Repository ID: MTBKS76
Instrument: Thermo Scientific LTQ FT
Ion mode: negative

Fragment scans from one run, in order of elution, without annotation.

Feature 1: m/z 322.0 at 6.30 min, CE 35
#M/Z	Height
96.8	7
139.0	4
142.0	3
175.0	7
210.9	100
212.0	5
279.1	16
302.9	25
303.9	4

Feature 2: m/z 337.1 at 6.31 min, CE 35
#M/Z	Height
113.0	2
157.0	13
174.9	19
277.0	100
278.0	10

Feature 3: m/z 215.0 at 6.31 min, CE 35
#M/Z	Height
130.9	3
132.0	4
143.0	3
160.9	5
179.0	100
180.0	6
196.9	3

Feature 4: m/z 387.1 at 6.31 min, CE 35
#M/Z	Height
341.0	100

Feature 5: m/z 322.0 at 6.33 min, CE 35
#M/Z	Height
96.9	7
138.9	4
142.0	3
174.9	12
211.0	100
212.0	6
279.0	18
302.9	42
303.9	6

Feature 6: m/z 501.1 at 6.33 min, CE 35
#M/Z	Height
302.9	7
320.9	100
321.9	8

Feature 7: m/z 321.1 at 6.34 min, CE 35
#M/Z	Height
96.9	8
139.0	4
174.9	14
210.9	100
211.9	3
279.1	17
302.9	57
304.0	4

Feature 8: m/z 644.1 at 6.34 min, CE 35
#M/Z	Height
302.9	10
320.9	38
322.0	100
401.9	3

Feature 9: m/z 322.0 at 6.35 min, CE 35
#M/Z	Height
96.9	8
138.8	5
175.0	18
210.9	100
211.9	3
279.0	18
302.9	63
303.9	9

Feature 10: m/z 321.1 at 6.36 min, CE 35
#M/Z	Height
96.9	6
138.9	5
150.9	2
174.9	24
210.9	100
211.9	2
279.0	18
302.9	87
304.0	6

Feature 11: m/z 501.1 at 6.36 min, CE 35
#M/Z	Height
303.0	6
321.0	100
322.0	6

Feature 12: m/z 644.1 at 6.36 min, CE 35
#M/Z	Height
302.9	21
320.9	74
322.0	100
462.8	2
625.0	3

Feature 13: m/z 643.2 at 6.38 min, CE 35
#M/Z	Height
303.0	28
321.0	100
625.0	3

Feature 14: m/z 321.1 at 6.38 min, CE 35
#M/Z	Height
96.9	5
138.9	3
174.9	24
210.9	59
279.1	12
302.9	100
304.0	7

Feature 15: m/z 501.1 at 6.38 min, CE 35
#M/Z	Height
302.9	7
320.9	100
322.0	4

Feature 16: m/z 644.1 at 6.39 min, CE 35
#M/Z	Height
302.9	27
320.9	100
321.9	67
462.8	3
625.0	3

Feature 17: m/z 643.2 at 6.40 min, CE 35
#M/Z	Height
303.0	25
320.9	100
625.1	2

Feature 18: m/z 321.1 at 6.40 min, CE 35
#M/Z	Height
96.9	3
138.9	2
175.0	30
210.9	37
279.0	8
302.9	100
304.0	9

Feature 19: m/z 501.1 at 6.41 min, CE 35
#M/Z	Height
302.9	6
320.9	100

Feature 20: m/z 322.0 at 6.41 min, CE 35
#M/Z	Height
96.9	3
138.9	2
174.9	28
211.0	38
279.1	7
302.9	100
304.0	13

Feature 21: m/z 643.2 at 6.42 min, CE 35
#M/Z	Height
302.9	26
320.9	100
462.9	3

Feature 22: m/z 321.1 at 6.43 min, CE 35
#M/Z	Height
96.9	2
175.0	26
210.9	22
279.1	5
302.9	100
304.1	6

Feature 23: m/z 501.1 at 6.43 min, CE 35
#M/Z	Height
303.1	6
320.9	100

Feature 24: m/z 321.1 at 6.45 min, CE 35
#M/Z	Height
96.9	2
175.0	23
211.0	24
279.0	4
302.9	100
303.9	6

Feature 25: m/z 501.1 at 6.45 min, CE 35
#M/Z	Height
303.0	6
320.9	100
321.9	2

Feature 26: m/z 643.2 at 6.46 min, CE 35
#M/Z	Height
302.9	27
321.0	100
461.8	4
539.1	5
551.6	2
606.8	2
623.9	2
625.0	15

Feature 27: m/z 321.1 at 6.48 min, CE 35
#M/Z	Height
96.9	4
175.0	23
210.9	26
217.0	2
236.1	2
274.1	4
274.9	3
279.0	6
302.9	100
304.0	7

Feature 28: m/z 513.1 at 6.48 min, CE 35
#M/Z	Height
171.1	4
174.9	3
290.1	23
303.0	7
320.3	4
320.9	69
322.0	3
341.0	5
407.9	2
466.0	2
466.9	3
467.9	2
494.7	100
495.9	2

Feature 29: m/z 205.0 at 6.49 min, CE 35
#M/Z	Height
80.9	2
99.0	3
113.0	3
117.0	3
124.9	100
126.0	5
142.9	27
161.0	5
169.0	4

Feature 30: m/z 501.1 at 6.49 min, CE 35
#M/Z	Height
205.0	3
302.9	7
320.9	100
337.1	2
363.9	3
365.1	2
401.9	3
454.1	2
454.9	4
481.8	3
482.8	4
484.0	2

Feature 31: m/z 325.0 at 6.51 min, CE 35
#M/Z	Height
115.0	5
132.9	100
189.9	2
190.9	4
213.0	3

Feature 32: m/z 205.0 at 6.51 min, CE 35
#M/Z	Height
80.9	2
117.0	3
124.9	100
142.9	30
161.0	4
168.9	3
187.0	3

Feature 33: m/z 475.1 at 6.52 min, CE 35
#M/Z	Height
191.0	100
270.1	3
282.0	10
283.3	6
340.2	5
341.8	4
345.3	17
353.0	3
357.0	24
367.7	5
369.8	4
370.9	6
371.9	4
376.1	15
377.0	10
382.0	4
384.1	4
385.7	6
389.1	70
412.9	6
415.1	7
429.8	20
431.0	6
432.0	4
438.9	3
455.8	56
457.0	53
458.1	11

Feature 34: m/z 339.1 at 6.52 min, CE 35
#M/Z	Height
110.8	3
124.9	3
132.9	42
158.2	6
195.1	9
204.1	12
204.9	100
207.3	4
213.1	8
225.1	12
226.1	9
227.0	11
241.0	87
242.0	13
253.0	8
254.1	4
257.9	9
259.1	27
259.9	6
272.4	6
277.1	5
278.1	4
293.9	5
295.0	9
296.1	5
320.1	6
321.1	11
321.9	8

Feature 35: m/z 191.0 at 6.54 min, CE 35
#M/Z	Height
110.9	100
112.0	6
172.9	21

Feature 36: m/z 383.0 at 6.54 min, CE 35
#M/Z	Height
190.9	100

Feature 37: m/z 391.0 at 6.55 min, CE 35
#M/Z	Height
111.0	3
191.1	9
216.1	29
217.0	100
218.0	7
259.0	2
372.0	2
373.0	9

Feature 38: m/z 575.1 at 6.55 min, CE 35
#M/Z	Height
265.9	8
266.7	11
290.3	9
302.4	12
306.1	7
336.9	18
356.9	5
385.2	7
396.1	6
426.2	5
437.0	6
445.2	7
472.1	6
475.0	75
476.0	19
478.5	5
479.4	7
508.1	11
511.0	5
511.9	15
530.0	100
531.1	13
540.0	7
541.6	26
554.9	15
556.0	25
557.3	12
558.0	11

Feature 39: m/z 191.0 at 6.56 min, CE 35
#M/Z	Height
110.9	100
112.0	6
128.9	2
172.9	22

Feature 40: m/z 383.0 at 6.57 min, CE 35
#M/Z	Height
191.0	100

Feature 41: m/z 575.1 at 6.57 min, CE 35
#M/Z	Height
184.9	7
191.9	9
229.1	8
336.9	5
338.9	11
360.1	9
380.5	6
381.2	8
383.0	8
384.9	6
419.0	9
428.1	7
431.1	5
436.0	6
436.9	10
442.5	6
444.0	13
444.9	10
475.1	73
475.9	8
511.8	25
512.6	16
530.1	100
531.2	14
532.3	10
542.5	8
556.1	19
557.1	13

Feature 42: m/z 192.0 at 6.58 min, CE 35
#M/Z	Height
110.9	100
111.9	4
172.9	21

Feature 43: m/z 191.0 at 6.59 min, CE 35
#M/Z	Height
110.9	100
112.0	4
172.9	24

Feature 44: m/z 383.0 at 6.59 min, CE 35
#M/Z	Height
191.0	100

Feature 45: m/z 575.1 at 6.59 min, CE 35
#M/Z	Height
191.2	13
222.9	7
256.9	7
272.0	15
302.3	11
322.9	5
350.0	10
369.9	9
381.2	8
382.1	12
383.1	11
412.0	7
435.9	15
441.2	6
470.9	11
475.4	41
476.3	10
481.9	6
508.2	13
521.3	11
528.9	13
530.0	100
531.3	13
534.5	11
542.1	8
555.1	14
557.2	12
557.9	6

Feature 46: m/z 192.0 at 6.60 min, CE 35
#M/Z	Height
110.9	100
111.9	6
128.9	2
173.0	21

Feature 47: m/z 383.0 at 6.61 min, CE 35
#M/Z	Height
190.9	100

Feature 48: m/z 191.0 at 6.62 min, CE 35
#M/Z	Height
110.9	100
112.0	5
129.0	2
172.9	19

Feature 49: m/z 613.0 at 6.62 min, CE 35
#M/Z	Height
420.9	100
422.0	4

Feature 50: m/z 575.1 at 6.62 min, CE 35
#M/Z	Height
191.0	19
266.0	71
282.0	22
306.4	18
312.0	18
337.9	34
365.8	41
382.1	55
405.9	44
436.0	61
436.8	89
438.0	26
470.2	26
475.6	57
490.9	37
493.9	27
512.1	18
515.0	24
521.3	21
525.2	21
528.9	42
529.8	43
539.2	27
542.2	19
553.8	27
555.0	56
556.1	100
557.9	39

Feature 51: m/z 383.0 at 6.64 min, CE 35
#M/Z	Height
190.9	100
